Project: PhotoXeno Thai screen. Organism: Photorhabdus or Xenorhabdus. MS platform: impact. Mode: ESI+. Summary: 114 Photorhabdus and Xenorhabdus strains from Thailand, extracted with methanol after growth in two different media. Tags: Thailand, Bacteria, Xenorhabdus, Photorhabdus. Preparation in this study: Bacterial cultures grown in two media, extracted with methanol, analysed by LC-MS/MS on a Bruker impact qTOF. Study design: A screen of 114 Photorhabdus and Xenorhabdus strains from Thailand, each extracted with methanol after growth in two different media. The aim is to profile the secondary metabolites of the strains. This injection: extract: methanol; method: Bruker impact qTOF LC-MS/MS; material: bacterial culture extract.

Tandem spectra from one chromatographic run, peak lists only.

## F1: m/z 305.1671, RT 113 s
{"masses": [110.070, 116.070, 129.102, 132.101, 145.060, 156.077, 159.113, 166.061, 217.134, 244.130, 245.128, 246.132, 251.150, 253.130],
 "heights": [84, 100, 51, 24, 14, 11, 13, 21, 15, 10, 66, 10, 23, 12]}

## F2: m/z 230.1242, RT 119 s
{"masses": [113.034, 113.106, 118.064, 130.064, 141.102, 155.060, 156.066, 157.076, 169.076, 183.092, 184.089, 211.110, 212.118, 213.121],
 "heights": [6, 12, 11, 8, 15, 37, 7, 9, 12, 17, 9, 4, 100, 16]}

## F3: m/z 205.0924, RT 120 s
{"masses": [103.054, 110.071, 115.054, 117.056, 118.064, 119.067, 130.064, 132.081, 143.072, 144.080, 146.059, 159.093, 170.060, 188.071],
 "heights": [12, 20, 38, 17, 100, 15, 22, 21, 39, 31, 78, 18, 20, 12]}

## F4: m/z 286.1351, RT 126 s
{"masses": [110.070, 116.070, 118.063, 120.080, 121.083, 128.050, 130.063, 132.044, 141.102, 146.059, 173.072, 173.092, 174.054, 193.097],
 "heights": [49, 100, 29, 27, 16, 16, 34, 28, 24, 47, 28, 33, 74, 21]}

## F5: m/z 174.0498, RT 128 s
{"masses": [101.037, 103.052, 104.048, 111.984, 117.056, 118.064, 119.067, 128.048, 129.046, 129.069, 130.065, 132.044, 133.048, 146.060],
 "heights": [24, 9, 60, 12, 38, 76, 13, 100, 11, 11, 39, 77, 10, 32]}

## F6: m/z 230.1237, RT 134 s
{"masses": [113.034, 113.106, 118.064, 128.048, 130.064, 141.101, 155.060, 156.066, 157.076, 169.076, 183.091, 184.088, 212.118, 213.121],
 "heights": [4, 6, 10, 5, 7, 8, 37, 7, 9, 10, 18, 9, 100, 14]}

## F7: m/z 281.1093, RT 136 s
{"masses": [103.053, 110.070, 120.080, 190.078, 191.085, 192.093, 193.096, 202.078, 203.085, 204.092, 205.101, 219.081, 220.088, 221.091],
 "heights": [9, 9, 42, 12, 53, 91, 16, 19, 23, 12, 17, 9, 100, 14]}

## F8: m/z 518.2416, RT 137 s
{"masses": [105.065, 116.070, 136.075, 203.066, 215.139, 261.123, 262.126, 268.092, 286.103, 304.114, 357.177, 375.188, 385.172, 403.181],
 "heights": [22, 42, 14, 23, 28, 100, 15, 12, 78, 42, 17, 24, 38, 35]}

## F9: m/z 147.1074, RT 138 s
{"masses": [103.052, 103.068, 104.055, 105.042, 105.082, 107.048, 110.095, 115.053, 116.049, 118.063, 126.968, 130.038, 135.091, 143.060],
 "heights": [100, 21, 22, 26, 21, 26, 26, 26, 24, 46, 19, 17, 17, 23]}

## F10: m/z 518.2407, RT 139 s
{"masses": [105.065, 116.070, 136.075, 200.056, 203.066, 215.139, 261.123, 262.126, 286.103, 304.114, 357.177, 375.188, 385.172, 403.182],
 "heights": [26, 48, 15, 11, 22, 26, 100, 13, 78, 38, 19, 26, 44, 32]}

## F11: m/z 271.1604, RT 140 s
{"masses": [98.059, 116.048, 120.080, 130.064, 142.122, 144.044, 145.046, 154.073, 180.138, 184.086, 190.123, 197.128, 207.149, 212.118],
 "heights": [14, 7, 10, 10, 19, 100, 9, 7, 20, 7, 13, 38, 38, 15]}

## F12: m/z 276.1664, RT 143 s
{"masses": [98.059, 110.070, 120.080, 130.065, 144.044, 145.047, 154.072, 169.133, 184.088, 191.086, 192.094, 197.128, 212.118, 220.088],
 "heights": [17, 12, 51, 21, 83, 24, 13, 15, 15, 21, 33, 100, 39, 37]}

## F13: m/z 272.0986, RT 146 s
{"masses": [103.053, 110.070, 120.080, 124.111, 130.064, 144.043, 154.074, 155.060, 157.061, 169.134, 184.086, 197.128, 198.131, 212.118],
 "heights": [11, 21, 30, 11, 23, 100, 9, 10, 10, 8, 19, 66, 9, 39]}

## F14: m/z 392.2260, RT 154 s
{"masses": [109.075, 110.071, 112.111, 116.070, 136.086, 141.139, 147.055, 154.074, 169.133, 197.128, 198.132, 234.124, 249.172, 277.165],
 "heights": [6, 3, 3, 3, 12, 3, 5, 3, 10, 100, 13, 6, 10, 5]}

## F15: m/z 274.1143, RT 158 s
{"masses": [98.059, 113.070, 120.080, 130.064, 154.072, 155.059, 157.061, 169.076, 169.133, 184.087, 197.128, 198.132, 212.118, 213.122],
 "heights": [12, 13, 24, 19, 13, 15, 23, 10, 17, 35, 100, 14, 85, 15]}

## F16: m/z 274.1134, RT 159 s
{"masses": [98.059, 113.070, 120.079, 124.111, 130.065, 144.045, 154.072, 157.060, 169.134, 183.091, 184.087, 197.128, 212.118, 213.122],
 "heights": [12, 16, 24, 12, 18, 11, 11, 28, 13, 14, 37, 100, 98, 13]}

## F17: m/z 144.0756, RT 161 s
{"masses": [98.067, 99.961, 101.038, 102.046, 103.054, 104.049, 105.069, 115.052, 115.981, 116.048, 117.057, 117.068, 127.055, 128.049],
 "heights": [32, 41, 30, 42, 71, 35, 34, 70, 28, 57, 88, 57, 40, 100]}

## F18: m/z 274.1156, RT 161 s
{"masses": [98.059, 113.070, 120.080, 124.111, 130.064, 154.073, 155.060, 157.060, 169.134, 184.087, 197.128, 198.132, 212.118, 213.121],
 "heights": [14, 8, 23, 10, 16, 11, 8, 14, 17, 20, 100, 9, 59, 10]}

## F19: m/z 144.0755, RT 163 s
{"masses": [100.081, 100.936, 103.053, 105.043, 115.054, 116.051, 116.916, 117.055, 117.068, 118.059, 128.049, 129.051, 142.063, 144.079],
 "heights": [15, 12, 51, 12, 35, 12, 13, 26, 20, 11, 37, 19, 17, 100]}

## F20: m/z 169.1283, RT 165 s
{"masses": [95.059, 102.045, 103.052, 104.048, 105.043, 115.053, 117.057, 118.065, 120.080, 124.111, 128.048, 130.064, 132.044, 146.060],
 "heights": [40, 11, 12, 44, 13, 12, 19, 44, 11, 29, 100, 11, 95, 46]}

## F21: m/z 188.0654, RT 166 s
{"masses": [103.052, 115.054, 116.049, 117.056, 118.063, 123.091, 128.049, 129.056, 130.064, 132.080, 144.044, 145.051, 156.045, 160.075],
 "heights": [4, 3, 23, 14, 4, 6, 15, 9, 26, 4, 100, 34, 8, 34]}

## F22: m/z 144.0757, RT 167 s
{"masses": [102.041, 103.053, 105.044, 108.964, 115.053, 116.048, 116.062, 117.057, 117.070, 118.067, 126.045, 128.050, 141.053, 142.065],
 "heights": [17, 49, 29, 19, 100, 55, 49, 23, 18, 26, 34, 52, 18, 51]}

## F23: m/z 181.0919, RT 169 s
{"masses": [97.968, 100.075, 101.001, 103.056, 116.048, 117.069, 118.066, 120.079, 125.071, 137.109, 151.122, 153.069, 165.067, 181.095],
 "heights": [44, 21, 100, 25, 21, 46, 26, 52, 70, 21, 24, 21, 22, 25]}

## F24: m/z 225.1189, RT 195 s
{"masses": [98.059, 108.044, 116.069, 125.070, 126.073, 153.064, 153.102, 158.027, 181.097, 182.100, 212.038],
 "heights": [4, 6, 6, 100, 2, 2, 22, 5, 55, 2, 11]}

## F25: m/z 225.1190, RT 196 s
{"masses": [98.059, 108.044, 116.069, 125.070, 153.101, 158.027, 181.098, 212.038],
 "heights": [5, 5, 4, 100, 25, 6, 51, 8]}

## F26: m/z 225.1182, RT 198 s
{"masses": [98.059, 104.052, 108.043, 116.069, 125.070, 153.066, 153.102, 158.027, 181.097, 212.038],
 "heights": [3, 2, 2, 2, 100, 3, 18, 5, 54, 7]}

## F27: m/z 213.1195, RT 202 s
{"masses": [98.060, 118.064, 120.081, 130.065, 136.038, 140.047, 144.045, 154.072, 167.061, 168.070, 169.076, 183.149, 199.121, 211.145],
 "heights": [32, 26, 30, 58, 65, 50, 31, 58, 37, 61, 100, 35, 36, 42]}

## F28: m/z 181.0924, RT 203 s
{"masses": [97.968, 98.060, 101.001, 112.111, 113.033, 114.091, 120.080, 121.075, 122.083, 125.071, 126.073, 135.093, 153.102, 181.096],
 "heights": [33, 16, 28, 47, 15, 31, 10, 18, 11, 100, 10, 29, 19, 73]}

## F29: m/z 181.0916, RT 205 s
{"masses": [97.967, 98.057, 101.003, 108.066, 112.111, 113.034, 113.114, 114.090, 115.052, 121.075, 122.083, 125.070, 135.092, 153.103],
 "heights": [17, 9, 14, 7, 32, 12, 8, 14, 8, 8, 11, 100, 15, 8]}

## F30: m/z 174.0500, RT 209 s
{"masses": [103.053, 104.048, 105.045, 117.057, 118.064, 119.068, 128.049, 129.046, 130.064, 131.060, 132.044, 133.047, 145.075, 146.059],
 "heights": [5, 28, 5, 18, 59, 6, 100, 9, 12, 8, 78, 6, 9, 21]}
